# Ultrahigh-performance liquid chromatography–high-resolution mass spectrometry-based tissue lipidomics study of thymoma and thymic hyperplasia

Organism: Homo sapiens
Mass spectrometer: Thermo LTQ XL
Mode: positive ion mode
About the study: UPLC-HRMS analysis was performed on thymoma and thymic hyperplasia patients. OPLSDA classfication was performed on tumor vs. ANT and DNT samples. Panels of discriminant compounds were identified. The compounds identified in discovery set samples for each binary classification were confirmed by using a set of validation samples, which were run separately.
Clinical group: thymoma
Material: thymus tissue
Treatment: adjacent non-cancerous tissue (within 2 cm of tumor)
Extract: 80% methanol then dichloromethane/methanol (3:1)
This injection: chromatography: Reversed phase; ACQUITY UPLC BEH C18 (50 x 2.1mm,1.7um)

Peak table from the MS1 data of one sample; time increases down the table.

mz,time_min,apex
833.584,8.34,8.5e3
798.539,8.34,8.5e3
810.491,8.34,8.5e3
810.476,8.34,7.6e3
338.321,8.34,4.7e3
573.445,8.34,3.9e3
172.153,8.34,3.9e3
799.603,8.34,3.7e3
760.244,8.34,3.6e3
384.360,8.36,1.7e4
202.653,8.36,8.1e3
804.566,8.36,5.7e3
424.778,8.36,4.9e3
138.091,8.36,4.5e3
551.305,8.36,4.3e3
797.084,8.36,4.3e3
761.614,8.37,3.5e4
384.356,8.37,1.9e4
200.021,8.37,1.2e4
429.393,8.37,1.1e4
423.306,8.37,1.1e4
761.536,8.37,9.0e3
926.567,8.37,5.0e3
202.904,8.37,4.7e3
198.228,8.37,3.9e3
832.581,8.39,2.0e4
966.497,8.39,6.4e3
769.693,8.39,5.8e3
894.551,8.39,4.4e3
401.410,8.39,4.2e3
315.594,8.39,4.0e3
198.066,8.39,3.8e3
921.857,8.39,3.3e3
757.622,8.40,2.9e4
810.568,8.40,2.5e4
794.570,8.40,1.0e4
339.336,8.40,5.5e3
821.624,8.40,5.4e3
280.264,8.40,4.4e3
428.387,8.40,4.3e3
